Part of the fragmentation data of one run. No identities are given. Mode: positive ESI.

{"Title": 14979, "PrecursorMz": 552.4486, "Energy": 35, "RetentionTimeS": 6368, "peaks": [
  {"mz": 406.9665, "intensity": 16.9},
  {"mz": 423.1635, "intensity": 33.5},
  {"mz": 424.0428, "intensity": 13.3},
  {"mz": 463.4207, "intensity": 28.4},
  {"mz": 489.7242, "intensity": 24.3},
  {"mz": 503.7900, "intensity": 17.0},
  {"mz": 506.9246, "intensity": 33.5},
  {"mz": 508.7826, "intensity": 100.0},
  {"mz": 513.9159, "intensity": 40.9},
  {"mz": 515.7476, "intensity": 37.9},
  {"mz": 521.6951, "intensity": 17.0},
  {"mz": 522.8480, "intensity": 57.4},
  {"mz": 524.8278, "intensity": 57.5},
  {"mz": 534.9228, "intensity": 37.2},
  {"mz": 538.7186, "intensity": 56.4}
]}

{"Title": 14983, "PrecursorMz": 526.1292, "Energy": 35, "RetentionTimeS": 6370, "peaks": [
  {"mz": 401.2122, "intensity": 16.8},
  {"mz": 423.5216, "intensity": 16.8},
  {"mz": 435.9067, "intensity": 73.7},
  {"mz": 438.0410, "intensity": 19.4},
  {"mz": 451.7891, "intensity": 90.9},
  {"mz": 483.7355, "intensity": 27.5},
  {"mz": 497.7974, "intensity": 30.1},
  {"mz": 499.8051, "intensity": 19.7},
  {"mz": 503.3471, "intensity": 46.3},
  {"mz": 508.5856, "intensity": 100.0},
  {"mz": 516.7534, "intensity": 83.6}
]}

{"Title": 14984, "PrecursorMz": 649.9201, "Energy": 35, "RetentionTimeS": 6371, "peaks": [
  {"mz": 544.6509, "intensity": 24.0},
  {"mz": 605.0712, "intensity": 28.7},
  {"mz": 626.2846, "intensity": 21.7},
  {"mz": 631.6990, "intensity": 19.4},
  {"mz": 641.0961, "intensity": 100.0}
]}

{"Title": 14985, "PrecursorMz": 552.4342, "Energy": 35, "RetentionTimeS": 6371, "peaks": [
  {"mz": 423.2834, "intensity": 26.8},
  {"mz": 478.5395, "intensity": 41.3},
  {"mz": 507.8897, "intensity": 100.0},
  {"mz": 510.9707, "intensity": 38.2},
  {"mz": 518.1882, "intensity": 21.1},
  {"mz": 524.3690, "intensity": 89.7},
  {"mz": 530.4654, "intensity": 77.3},
  {"mz": 533.5692, "intensity": 30.2},
  {"mz": 534.4907, "intensity": 24.0},
  {"mz": 538.3713, "intensity": 38.4},
  {"mz": 543.6303, "intensity": 29.6}
]}

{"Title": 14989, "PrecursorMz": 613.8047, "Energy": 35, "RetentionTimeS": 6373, "peaks": [
  {"mz": 523.7418, "intensity": 100.0},
  {"mz": 540.7653, "intensity": 10.7},
  {"mz": 546.7898, "intensity": 21.0},
  {"mz": 551.5778, "intensity": 15.0},
  {"mz": 568.5118, "intensity": 25.2},
  {"mz": 579.4327, "intensity": 17.9},
  {"mz": 584.4370, "intensity": 16.5},
  {"mz": 585.6395, "intensity": 32.8},
  {"mz": 590.0999, "intensity": 20.8},
  {"mz": 604.9731, "intensity": 13.5},
  {"mz": 606.2819, "intensity": 25.3},
  {"mz": 607.0766, "intensity": 28.6},
  {"mz": 608.4638, "intensity": 52.9}
]}

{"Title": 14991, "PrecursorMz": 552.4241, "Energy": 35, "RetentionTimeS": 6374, "peaks": [
  {"mz": 363.7482, "intensity": 33.7},
  {"mz": 462.7264, "intensity": 25.3},
  {"mz": 477.9130, "intensity": 22.7},
  {"mz": 479.8167, "intensity": 13.8},
  {"mz": 506.8580, "intensity": 36.2},
  {"mz": 507.7665, "intensity": 20.6},
  {"mz": 514.8663, "intensity": 33.7},
  {"mz": 515.7074, "intensity": 18.3},
  {"mz": 524.4782, "intensity": 22.0},
  {"mz": 525.6802, "intensity": 58.2},
  {"mz": 534.9825, "intensity": 56.1},
  {"mz": 539.6281, "intensity": 100.0},
  {"mz": 543.0608, "intensity": 18.3}
]}

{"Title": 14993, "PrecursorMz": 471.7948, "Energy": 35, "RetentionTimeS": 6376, "peaks": [
  {"mz": 396.8627, "intensity": 68.7},
  {"mz": 448.4635, "intensity": 75.8},
  {"mz": 453.8038, "intensity": 90.6},
  {"mz": 456.9782, "intensity": 85.7},
  {"mz": 466.0160, "intensity": 98.0},
  {"mz": 467.2448, "intensity": 100.0}
]}

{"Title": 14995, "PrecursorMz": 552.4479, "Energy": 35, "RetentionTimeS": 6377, "peaks": [
  {"mz": 391.9152, "intensity": 36.8},
  {"mz": 422.9542, "intensity": 36.7},
  {"mz": 462.0146, "intensity": 68.9},
  {"mz": 477.7341, "intensity": 85.1},
  {"mz": 479.9088, "intensity": 32.8},
  {"mz": 491.1647, "intensity": 32.8},
  {"mz": 515.3036, "intensity": 64.3},
  {"mz": 517.5574, "intensity": 44.7},
  {"mz": 524.6304, "intensity": 28.9},
  {"mz": 525.5462, "intensity": 100.0},
  {"mz": 529.3403, "intensity": 80.1},
  {"mz": 533.9202, "intensity": 72.2}
]}

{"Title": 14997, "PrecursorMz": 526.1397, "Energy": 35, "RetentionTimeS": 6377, "peaks": [
  {"mz": 272.0355, "intensity": 30.3},
  {"mz": 451.9564, "intensity": 100.0},
  {"mz": 452.8208, "intensity": 40.1},
  {"mz": 480.8874, "intensity": 30.8},
  {"mz": 489.7148, "intensity": 30.3},
  {"mz": 510.9061, "intensity": 24.9}
]}

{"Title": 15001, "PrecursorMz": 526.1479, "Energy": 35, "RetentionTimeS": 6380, "peaks": [
  {"mz": 435.6656, "intensity": 16.0},
  {"mz": 451.7945, "intensity": 100.0},
  {"mz": 453.0552, "intensity": 39.3},
  {"mz": 465.0183, "intensity": 22.1},
  {"mz": 484.8422, "intensity": 14.1},
  {"mz": 486.0157, "intensity": 19.9},
  {"mz": 503.8931, "intensity": 20.0},
  {"mz": 507.7191, "intensity": 47.4},
  {"mz": 512.7164, "intensity": 16.1},
  {"mz": 518.1197, "intensity": 29.4},
  {"mz": 519.5419, "intensity": 31.3},
  {"mz": 520.4329, "intensity": 43.2}
]}

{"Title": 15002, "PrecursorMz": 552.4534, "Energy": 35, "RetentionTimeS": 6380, "peaks": [
  {"mz": 462.8959, "intensity": 33.9},
  {"mz": 478.0015, "intensity": 69.1},
  {"mz": 521.8103, "intensity": 100.0},
  {"mz": 530.0082, "intensity": 64.5},
  {"mz": 534.9026, "intensity": 28.2},
  {"mz": 538.5569, "intensity": 64.2},
  {"mz": 544.3906, "intensity": 39.0}
]}

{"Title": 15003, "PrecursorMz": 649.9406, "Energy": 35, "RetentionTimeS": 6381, "peaks": [
  {"mz": 524.8683, "intensity": 28.1},
  {"mz": 591.8513, "intensity": 66.0},
  {"mz": 598.4368, "intensity": 100.0},
  {"mz": 605.8214, "intensity": 41.7},
  {"mz": 613.3372, "intensity": 70.6},
  {"mz": 620.8300, "intensity": 52.4},
  {"mz": 622.3107, "intensity": 61.7},
  {"mz": 635.8927, "intensity": 56.1}
]}

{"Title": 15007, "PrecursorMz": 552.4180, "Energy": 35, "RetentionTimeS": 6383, "peaks": [
  {"mz": 365.9503, "intensity": 32.6},
  {"mz": 462.3203, "intensity": 41.3},
  {"mz": 462.9286, "intensity": 45.9},
  {"mz": 478.8842, "intensity": 41.3},
  {"mz": 533.8160, "intensity": 100.0},
  {"mz": 536.6160, "intensity": 37.1},
  {"mz": 543.8021, "intensity": 41.2}
]}

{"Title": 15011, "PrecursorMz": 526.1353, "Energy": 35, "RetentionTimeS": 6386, "peaks": [
  {"mz": 392.2403, "intensity": 19.3},
  {"mz": 435.9014, "intensity": 12.7},
  {"mz": 451.7213, "intensity": 100.0},
  {"mz": 482.1859, "intensity": 21.0},
  {"mz": 504.9250, "intensity": 38.6},
  {"mz": 507.8292, "intensity": 29.9}
]}

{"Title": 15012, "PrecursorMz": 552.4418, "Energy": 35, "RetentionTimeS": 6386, "peaks": [
  {"mz": 533.6982, "intensity": 100.0},
  {"mz": 537.5604, "intensity": 77.6},
  {"mz": 540.3578, "intensity": 60.8},
  {"mz": 548.7712, "intensity": 82.9}
]}

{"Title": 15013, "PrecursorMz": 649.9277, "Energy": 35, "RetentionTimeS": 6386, "peaks": [
  {"mz": 603.8791, "intensity": 100.0}
]}

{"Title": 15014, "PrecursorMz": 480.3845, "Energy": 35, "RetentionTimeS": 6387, "peaks": [
  {"mz": 288.1157, "intensity": 32.8},
  {"mz": 318.8211, "intensity": 77.1},
  {"mz": 376.1126, "intensity": 27.9},
  {"mz": 389.9281, "intensity": 100.0},
  {"mz": 390.9373, "intensity": 62.6},
  {"mz": 420.7562, "intensity": 19.6},
  {"mz": 434.7810, "intensity": 30.2},
  {"mz": 435.7868, "intensity": 81.8},
  {"mz": 443.2918, "intensity": 35.4},
  {"mz": 451.6516, "intensity": 52.1}
]}

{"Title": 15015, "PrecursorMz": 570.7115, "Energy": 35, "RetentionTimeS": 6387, "peaks": [
  {"mz": 455.0664, "intensity": 6.6},
  {"mz": 481.0403, "intensity": 27.6},
  {"mz": 496.8718, "intensity": 100.0},
  {"mz": 522.9579, "intensity": 4.3},
  {"mz": 525.0336, "intensity": 14.4},
  {"mz": 533.1589, "intensity": 11.2},
  {"mz": 557.3877, "intensity": 11.4},
  {"mz": 561.2260, "intensity": 12.5},
  {"mz": 562.7462, "intensity": 7.2}
]}

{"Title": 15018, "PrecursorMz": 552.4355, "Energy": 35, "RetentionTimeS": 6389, "peaks": [
  {"mz": 477.7087, "intensity": 41.8},
  {"mz": 480.8188, "intensity": 50.8},
  {"mz": 508.7479, "intensity": 74.0},
  {"mz": 509.4971, "intensity": 100.0},
  {"mz": 538.2552, "intensity": 50.8}
]}

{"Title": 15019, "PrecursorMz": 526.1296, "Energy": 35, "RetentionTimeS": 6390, "peaks": [
  {"mz": 451.8123, "intensity": 100.0},
  {"mz": 508.5241, "intensity": 32.8},
  {"mz": 509.3782, "intensity": 64.6},
  {"mz": 512.3245, "intensity": 43.2}
]}

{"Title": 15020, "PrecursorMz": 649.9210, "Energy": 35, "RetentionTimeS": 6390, "peaks": [
  {"mz": 517.9041, "intensity": 91.0},
  {"mz": 524.0339, "intensity": 51.7},
  {"mz": 604.3316, "intensity": 100.0},
  {"mz": 606.1109, "intensity": 51.7},
  {"mz": 641.1882, "intensity": 95.9}
]}

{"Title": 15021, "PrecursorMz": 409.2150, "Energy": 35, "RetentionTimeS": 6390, "peaks": [
  {"mz": 318.8232, "intensity": 100.0},
  {"mz": 319.8773, "intensity": 11.9},
  {"mz": 348.1773, "intensity": 2.7},
  {"mz": 350.8980, "intensity": 2.5},
  {"mz": 364.0761, "intensity": 5.2},
  {"mz": 365.0811, "intensity": 3.5},
  {"mz": 369.0715, "intensity": 4.3},
  {"mz": 391.4438, "intensity": 3.0},
  {"mz": 394.6675, "intensity": 2.4}
]}

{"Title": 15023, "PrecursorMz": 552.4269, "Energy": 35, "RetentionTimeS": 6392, "peaks": [
  {"mz": 409.1134, "intensity": 59.9},
  {"mz": 477.7413, "intensity": 60.0},
  {"mz": 507.7797, "intensity": 96.3},
  {"mz": 508.9378, "intensity": 44.5},
  {"mz": 510.4451, "intensity": 52.1},
  {"mz": 515.8206, "intensity": 72.5},
  {"mz": 530.7827, "intensity": 52.7},
  {"mz": 537.6932, "intensity": 100.0}
]}

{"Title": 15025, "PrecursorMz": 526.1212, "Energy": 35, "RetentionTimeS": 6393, "peaks": [
  {"mz": 451.9567, "intensity": 100.0},
  {"mz": 453.0655, "intensity": 19.3},
  {"mz": 470.6669, "intensity": 15.2},
  {"mz": 483.8224, "intensity": 17.9},
  {"mz": 510.6539, "intensity": 23.4}
]}

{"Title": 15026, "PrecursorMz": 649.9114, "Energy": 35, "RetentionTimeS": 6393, "peaks": [
  {"mz": 606.6785, "intensity": 35.8},
  {"mz": 612.8235, "intensity": 100.0}
]}

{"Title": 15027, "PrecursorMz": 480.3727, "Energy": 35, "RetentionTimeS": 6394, "peaks": [
  {"mz": 318.8891, "intensity": 61.5},
  {"mz": 333.8512, "intensity": 14.7},
  {"mz": 389.7938, "intensity": 100.0},
  {"mz": 390.7566, "intensity": 75.0},
  {"mz": 393.2779, "intensity": 10.0},
  {"mz": 406.7906, "intensity": 13.5},
  {"mz": 407.7618, "intensity": 12.4},
  {"mz": 415.7698, "intensity": 12.4},
  {"mz": 434.9625, "intensity": 83.9},
  {"mz": 435.8503, "intensity": 45.0},
  {"mz": 436.7252, "intensity": 13.5},
  {"mz": 443.2032, "intensity": 11.1},
  {"mz": 449.7040, "intensity": 8.8},
  {"mz": 451.7633, "intensity": 11.2},
  {"mz": 461.7379, "intensity": 17.1},
  {"mz": 470.9028, "intensity": 21.8},
  {"mz": 471.5516, "intensity": 11.1}
]}

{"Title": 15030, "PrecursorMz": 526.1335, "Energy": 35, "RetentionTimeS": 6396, "peaks": [
  {"mz": 436.1032, "intensity": 30.7},
  {"mz": 452.0021, "intensity": 100.0},
  {"mz": 481.0358, "intensity": 32.9},
  {"mz": 508.4070, "intensity": 19.2},
  {"mz": 511.0003, "intensity": 37.5}
]}

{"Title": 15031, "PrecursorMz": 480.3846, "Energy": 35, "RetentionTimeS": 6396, "peaks": [
  {"mz": 319.0186, "intensity": 53.6},
  {"mz": 389.9264, "intensity": 45.7},
  {"mz": 391.0382, "intensity": 42.2},
  {"mz": 435.8154, "intensity": 100.0},
  {"mz": 462.8972, "intensity": 63.1},
  {"mz": 464.9466, "intensity": 32.5},
  {"mz": 465.7535, "intensity": 81.4}
]}

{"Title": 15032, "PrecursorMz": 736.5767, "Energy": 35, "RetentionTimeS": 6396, "peaks": [
  {"mz": 536.6865, "intensity": 100.0},
  {"mz": 645.5943, "intensity": 50.8},
  {"mz": 662.5690, "intensity": 89.6},
  {"mz": 668.2666, "intensity": 62.9},
  {"mz": 690.7406, "intensity": 51.5},
  {"mz": 691.9970, "intensity": 56.9},
  {"mz": 703.7540, "intensity": 87.2},
  {"mz": 706.5416, "intensity": 38.7},
  {"mz": 727.0724, "intensity": 94.7}
]}

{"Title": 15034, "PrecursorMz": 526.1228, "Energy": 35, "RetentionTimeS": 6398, "peaks": [
  {"mz": 435.6522, "intensity": 74.0},
  {"mz": 453.9980, "intensity": 74.0},
  {"mz": 497.5364, "intensity": 60.9},
  {"mz": 508.9383, "intensity": 100.0}
]}

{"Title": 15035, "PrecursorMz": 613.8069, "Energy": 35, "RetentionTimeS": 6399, "peaks": [
  {"mz": 524.0524, "intensity": 35.4},
  {"mz": 539.7445, "intensity": 100.0},
  {"mz": 568.6745, "intensity": 61.6},
  {"mz": 592.1782, "intensity": 53.8},
  {"mz": 612.0955, "intensity": 49.5}
]}

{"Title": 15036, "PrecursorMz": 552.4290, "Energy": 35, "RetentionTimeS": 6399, "peaks": [
  {"mz": 477.7785, "intensity": 100.0},
  {"mz": 507.9380, "intensity": 52.2}
]}

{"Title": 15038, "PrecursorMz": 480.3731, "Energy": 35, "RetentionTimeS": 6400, "peaks": [
  {"mz": 316.9158, "intensity": 21.0},
  {"mz": 319.0525, "intensity": 32.1},
  {"mz": 389.8454, "intensity": 80.5},
  {"mz": 424.9453, "intensity": 23.2},
  {"mz": 434.9341, "intensity": 41.1},
  {"mz": 435.8101, "intensity": 100.0},
  {"mz": 451.7834, "intensity": 48.6},
  {"mz": 461.7652, "intensity": 21.0},
  {"mz": 462.7528, "intensity": 23.7},
  {"mz": 463.5569, "intensity": 43.3},
  {"mz": 464.8581, "intensity": 54.5},
  {"mz": 465.7575, "intensity": 29.9},
  {"mz": 470.7430, "intensity": 36.9}
]}

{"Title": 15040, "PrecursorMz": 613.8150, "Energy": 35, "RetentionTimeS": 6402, "peaks": [
  {"mz": 505.8976, "intensity": 100.0},
  {"mz": 523.8443, "intensity": 86.1}
]}

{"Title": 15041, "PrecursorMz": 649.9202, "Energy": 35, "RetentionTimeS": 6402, "peaks": [
  {"mz": 627.2170, "intensity": 100.0}
]}

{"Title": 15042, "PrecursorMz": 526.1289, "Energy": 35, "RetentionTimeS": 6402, "peaks": [
  {"mz": 435.6822, "intensity": 36.2},
  {"mz": 480.6160, "intensity": 100.0},
  {"mz": 508.6242, "intensity": 39.6}
]}

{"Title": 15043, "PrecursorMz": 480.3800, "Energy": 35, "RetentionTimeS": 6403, "peaks": [
  {"mz": 318.8120, "intensity": 40.5},
  {"mz": 389.8351, "intensity": 40.6},
  {"mz": 408.7160, "intensity": 48.2},
  {"mz": 436.0292, "intensity": 100.0},
  {"mz": 452.8653, "intensity": 24.8}
]}

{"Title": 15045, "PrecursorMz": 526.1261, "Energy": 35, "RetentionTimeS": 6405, "peaks": [
  {"mz": 438.0159, "intensity": 100.0},
  {"mz": 507.8467, "intensity": 82.3}
]}

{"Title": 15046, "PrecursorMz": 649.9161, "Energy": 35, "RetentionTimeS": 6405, "peaks": [
  {"mz": 575.7247, "intensity": 40.6},
  {"mz": 590.3185, "intensity": 45.5},
  {"mz": 610.1193, "intensity": 100.0}
]}

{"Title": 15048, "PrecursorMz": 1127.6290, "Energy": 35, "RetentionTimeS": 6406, "peaks": [
  {"mz": 1082.3186, "intensity": 100.0}
]}

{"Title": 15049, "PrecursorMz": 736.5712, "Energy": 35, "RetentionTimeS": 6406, "peaks": [
  {"mz": 691.6954, "intensity": 100.0}
]}

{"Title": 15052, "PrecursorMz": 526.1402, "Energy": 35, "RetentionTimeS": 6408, "peaks": [
  {"mz": 517.3395, "intensity": 100.0}
]}

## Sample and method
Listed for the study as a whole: Petroselinum crispum, blank sample
Acquired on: LTQ-FT (Thermo Fisher Scientific)
Sample: organism: Petroselinum crispum; treatment: cultivation shelf grown; tissue: root; cultivar: Paramount
Dataset: LC-MS analysis of parsley
Repository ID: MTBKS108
